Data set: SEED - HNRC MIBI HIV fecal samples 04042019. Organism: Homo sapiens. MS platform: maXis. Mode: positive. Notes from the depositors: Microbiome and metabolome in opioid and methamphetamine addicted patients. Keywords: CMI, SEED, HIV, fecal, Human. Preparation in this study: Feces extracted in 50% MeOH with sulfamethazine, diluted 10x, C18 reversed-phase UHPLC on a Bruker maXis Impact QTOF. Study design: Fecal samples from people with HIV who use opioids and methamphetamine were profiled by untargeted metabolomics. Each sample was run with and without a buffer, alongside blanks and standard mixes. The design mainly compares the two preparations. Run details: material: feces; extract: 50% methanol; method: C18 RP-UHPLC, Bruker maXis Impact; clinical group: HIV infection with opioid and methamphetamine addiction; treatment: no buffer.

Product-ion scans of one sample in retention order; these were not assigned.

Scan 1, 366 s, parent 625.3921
393.9721; 1
455.9894; 1
475.9945; 2
477.9901; 3
540.0069; 8
541.0095; 2
558.0170; 2
622.0286; 61
623.0320; 15
625.3922; 100

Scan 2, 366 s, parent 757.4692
133.0876; 1
757.4702; 100

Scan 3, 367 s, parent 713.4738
713.4738; 100

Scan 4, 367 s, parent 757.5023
757.5020; 100

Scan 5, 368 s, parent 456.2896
87.0493; 2
89.0647; 10
102.0719; 2
124.0865; 1
133.0927; 12
147.0877; 12
148.0911; 2
149.1037; 2
155.0755; 2
171.0716; 2
173.1038; 3
177.1207; 4
189.0538; 1
191.1160; 6
199.1029; 2
233.0811; 3
243.1309; 1
259.2189; 2
261.1429; 4
277.1089; 3
305.1702; 5
321.1371; 1
349.1992; 5
365.1653; 2
377.2111; 2
393.2269; 5
407.2228; 2
421.2393; 4
437.2534; 5
438.2568; 1
451.2500; 5
452.2517; 2
453.2798; 8
453.7806; 8
454.2812; 3
456.2883; 100

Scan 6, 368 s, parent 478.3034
87.0488; 1
89.0642; 10
102.0726; 2
119.0917; 1
124.0872; 2
133.0923; 12
144.0834; 1
147.0874; 9
173.1047; 2
177.1207; 5
191.1157; 4
199.1039; 2
233.0810; 2
243.1321; 1
259.2179; 2
261.1435; 2
277.1081; 2
287.1599; 1
305.1715; 4
349.1990; 3
377.2116; 1
393.2264; 4
407.2199; 2
421.2373; 2
437.2545; 5
438.2577; 1
451.2479; 2
465.2659; 3
475.2950; 8
475.7962; 5
476.2973; 2
478.3025; 100

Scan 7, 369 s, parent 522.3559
73.0352; 1
80.0623; 1
87.0520; 1
89.0681; 8
102.0773; 2
124.0917; 2
133.0980; 10
144.0896; 1
147.0936; 4
166.1052; 1
173.1108; 1
177.1281; 4
188.1202; 1
191.1238; 3
199.1123; 1
221.1574; 1
259.2279; 1
277.1201; 1
305.1835; 1
349.2136; 2
393.2431; 2
421.2556; 1
437.2732; 4
451.2684; 1
465.2845; 1
481.3016; 4
482.3048; 1
495.2968; 2
509.3144; 1
519.3434; 4
519.8444; 4
520.3469; 2
522.3521; 100

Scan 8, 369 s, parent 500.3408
87.0524; 2
89.0679; 9
102.0771; 2
124.0919; 2
133.0982; 13
144.0903; 2
147.0938; 7
166.1045; 1
173.1114; 2
177.1281; 4
191.1237; 3
199.1116; 1
233.0896; 1
259.2289; 1
261.1550; 1
305.1828; 2
349.2129; 3
393.2437; 3
421.2555; 1
437.2729; 5
438.2759; 1
451.2675; 2
465.2856; 2
481.3025; 4
482.3059; 1
495.2973; 3
497.3282; 5
497.8304; 4
498.3326; 2
500.3373; 100

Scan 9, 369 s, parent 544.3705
87.0522; 1
89.0682; 6
102.0773; 1
124.0917; 2
131.0815; 1
133.0979; 9
144.0901; 2
147.0937; 3
166.1050; 1
173.1120; 1
177.1283; 4
188.1197; 1
191.1236; 1
199.1113; 1
221.1581; 1
243.1413; 1
259.2285; 1
305.1844; 1
349.2134; 1
393.2430; 2
437.2725; 2
438.2743; 1
451.2688; 1
465.2851; 1
481.3014; 4
482.3051; 1
495.2984; 1
509.3157; 1
525.3317; 4
526.3367; 1
539.3264; 2
540.3290; 1
541.3570; 3
541.8601; 2
542.3611; 1
544.3665; 100

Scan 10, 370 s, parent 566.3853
80.0618; 1
87.0521; 1
89.0682; 6
102.0770; 1
124.0924; 1
133.0981; 8
134.1016; 1
144.0897; 2
147.0939; 2
155.1133; 1
166.1050; 1
173.1117; 1
177.1283; 3
188.1203; 1
191.1243; 1
221.1582; 1
259.2295; 1
305.1840; 1
349.2127; 1
393.2426; 2
437.2732; 2
438.2751; 1
451.2675; 1
481.3020; 3
482.3085; 1
495.2985; 1
525.3318; 3
526.3356; 1
539.3279; 1
540.3300; 1
563.3735; 3
563.8749; 2
564.3777; 1
566.3820; 100

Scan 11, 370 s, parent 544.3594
80.0608; 1
89.0660; 5
102.0753; 1
124.0896; 1
133.0953; 7
144.0870; 2
147.0911; 2
166.1013; 1
173.1084; 1
177.1247; 4
191.1198; 1
199.1084; 1
221.1540; 1
233.0849; 1
259.2242; 1
305.1776; 1
349.2052; 2
393.2366; 2
421.2484; 1
437.2631; 3
451.2588; 1
481.2927; 3
482.2984; 1
495.2892; 1
509.3070; 1
525.3218; 4
526.3246; 1
539.3170; 2
541.3464; 3
541.8483; 2
542.3517; 1
544.3563; 100

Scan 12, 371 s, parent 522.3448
87.0508; 1
89.0666; 6
102.0755; 1
124.0895; 1
133.0954; 7
144.0872; 2
147.0905; 3
166.1025; 1
173.1080; 1
177.1240; 4
191.1198; 1
199.1073; 1
221.1536; 1
233.0854; 1
243.1376; 1
259.2247; 1
261.1491; 1
305.1766; 1
349.2079; 2
377.2211; 1
393.2360; 2
407.2318; 1
421.2468; 1
437.2643; 3
451.2609; 1
465.2773; 1
481.2917; 3
482.2969; 1
495.2898; 1
509.3056; 1
519.3318; 4
519.8342; 3
520.3372; 1
522.3419; 100

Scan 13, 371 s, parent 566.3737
80.0607; 1
87.0510; 1
89.0664; 5
102.0745; 1
124.0896; 1
131.0801; 1
133.0952; 7
144.0864; 2
147.0908; 2
166.1016; 1
173.1102; 1
177.1246; 3
188.1154; 1
191.1189; 1
221.1530; 1
259.2220; 1
287.1652; 1
305.1767; 1
349.2082; 1
393.2349; 2
437.2634; 2
451.2596; 1
465.2752; 1
481.2929; 2
482.2972; 1
495.2897; 1
525.3212; 3
526.3235; 1
539.3171; 1
563.3609; 3
563.8618; 2
564.3664; 1
566.3705; 100

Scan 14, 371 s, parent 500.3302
89.0666; 9
102.0753; 1
133.0956; 8
144.0872; 2
147.0905; 4
166.1002; 2
177.1246; 4
191.1205; 2
199.1080; 2
233.0866; 1
259.2234; 1
277.1135; 1
305.1795; 2
349.2067; 3
393.2365; 3
437.2633; 4
438.2647; 2
451.2564; 1
465.2791; 2
481.2920; 6
482.2954; 1
495.2877; 3
497.3185; 3
497.8199; 3
498.3192; 2
500.3268; 100

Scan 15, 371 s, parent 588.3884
89.0664; 3
102.0750; 1
124.0892; 1
133.0956; 6
144.0869; 3
147.0904; 1
155.1101; 1
166.1018; 2
177.1247; 4
188.1165; 1
199.1070; 1
210.1316; 1
221.1535; 1
287.1655; 1
316.2078; 1
349.2062; 1
393.2355; 1
407.2319; 1
437.2660; 1
451.2604; 1
481.2910; 2
495.2827; 1
509.3078; 1
525.3206; 3
526.3251; 1
539.3179; 1
569.3495; 3
570.3527; 1
583.3475; 1
584.3497; 1
585.3749; 2
585.8799; 2
586.3790; 1
588.3851; 100

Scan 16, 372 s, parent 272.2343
67.0584; 3
71.0893; 5
81.0748; 8
83.0906; 2
85.1048; 5
90.0596; 100
91.0615; 3
95.0904; 29
109.1071; 11
123.1228; 3
183.1826; 3
270.3280; 2

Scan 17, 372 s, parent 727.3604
89.0647; 1
133.0927; 1
177.1196; 1
233.2009; 1
277.2288; 1
607.4081; 1
625.4204; 1
626.4201; 1
627.4225; 2
727.3604; 100

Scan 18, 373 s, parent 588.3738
316.1998; 100
317.2029; 14
405.2493; 2
588.3719; 21

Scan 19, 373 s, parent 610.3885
89.0631; 6
90.0594; 13
133.0905; 6
144.0832; 2
233.2004; 3
254.2242; 4
272.2331; 6
273.2397; 3
316.2006; 100
317.2020; 11
337.2518; 3
515.3830; 3
525.3142; 3
569.3389; 4
607.3698; 3
607.4145; 2
610.3861; 72

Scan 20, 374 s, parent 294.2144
81.9987; 4
95.0901; 2
112.0423; 38
112.9823; 3
128.0076; 3
161.0034; 4
218.0594; 3
223.1430; 4
224.1492; 6
225.1613; 3
227.1435; 4
241.1562; 8
242.1583; 3
254.2190; 2
266.1912; 11
267.1927; 8
268.1927; 3
276.2014; 3
284.1981; 15
285.2039; 6
288.1907; 4
294.2136; 100

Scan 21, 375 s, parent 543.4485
85.1038; 2
90.0578; 99
91.0610; 4
95.0885; 4
109.1044; 4
183.1793; 14
184.1825; 2
254.2178; 2
272.2287; 100
273.2321; 18

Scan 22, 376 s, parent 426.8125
90.0579; 49
95.0878; 3
142.9923; 3
144.0374; 3
183.1791; 4
196.2119; 3
221.1300; 3
223.1427; 20
224.1467; 3
225.1592; 9
241.1553; 19
243.1695; 6
254.2180; 5
259.1631; 12
261.1790; 4
264.1716; 3
266.1856; 85
267.1894; 14
270.1823; 5
272.2290; 9
273.2366; 3
282.1812; 4
284.1971; 89
285.2004; 16
302.2069; 38
303.2106; 9
310.1766; 100
311.1809; 16
312.1788; 3
328.1880; 75
329.1915; 18
337.2278; 3
346.1992; 10
355.2372; 4
373.2432; 3
399.2253; 10

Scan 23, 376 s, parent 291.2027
81.9990; 7
90.0565; 4
98.9650; 4
109.0288; 4
112.0395; 12
128.0069; 4
142.9930; 10
144.0366; 4
164.0311; 4
217.0549; 11
221.1266; 6
223.1426; 27
224.1396; 6
225.1591; 12
230.0780; 3
235.0659; 11
239.1383; 6
241.1543; 22
242.1548; 5
243.1714; 11
254.2169; 8
259.1654; 20
260.1722; 6
264.1356; 6
264.1703; 10
266.1864; 100
267.1885; 9
270.1839; 5
277.1708; 3
282.1502; 3
282.1807; 10
283.1506; 3
283.1852; 3
284.1620; 4
284.1959; 93
285.1999; 14

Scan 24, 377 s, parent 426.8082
90.0569; 50
109.1028; 4
183.1760; 3
221.1261; 3
223.1398; 18
224.1432; 3
225.1548; 6
239.1349; 3
241.1506; 19
242.1559; 3
243.1676; 6
254.2160; 4
259.1621; 10
261.1775; 6
264.1668; 3
266.1840; 73
267.1871; 15
272.2254; 9
273.2287; 3
277.1732; 3
282.1772; 4
284.1943; 91
285.1966; 11
300.1915; 3
302.2043; 39
303.2099; 4
304.2132; 3
309.2260; 3
310.1735; 100
311.1765; 19
314.1645; 6
328.1839; 84
329.1873; 15
346.1953; 8
399.2237; 8
400.2258; 3

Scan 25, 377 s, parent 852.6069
254.2156; 2
272.2260; 6
310.1732; 15
311.1760; 2
316.1905; 100
328.1848; 17
329.1895; 4
346.1942; 2
399.2227; 9
493.4097; 3
511.4215; 2
537.4001; 6
581.3903; 93
582.3938; 32
583.3965; 6
599.4005; 2
757.4792; 33
758.4827; 13
759.4848; 2

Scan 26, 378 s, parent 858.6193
316.1884; 100
317.1917; 16
758.4770; 4

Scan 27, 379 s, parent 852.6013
90.0558; 2
254.2153; 2
266.1832; 2
272.2245; 4
310.1712; 15
311.1268; 2
311.1712; 2
316.1877; 44
328.1818; 16
329.1834; 2
346.1957; 3
399.2193; 6
400.2210; 2
493.4061; 3
511.4144; 2
537.3980; 4
581.3859; 71
582.3900; 25
583.3970; 5
752.5151; 6
753.5215; 4
757.4731; 100
758.4775; 39
759.4765; 8
779.4582; 4

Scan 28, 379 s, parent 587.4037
298.3129; 5
316.1880; 100
316.3219; 6
317.1918; 18
318.1980; 2
544.3229; 11
544.8265; 5
545.3253; 3
551.2658; 4
551.7668; 4

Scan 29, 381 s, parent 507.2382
316.1861; 9
456.2695; 100
456.7715; 62
457.2735; 21
457.7730; 8
491.2973; 32
504.7424; 6
507.2399; 71

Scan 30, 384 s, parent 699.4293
699.4288; 100
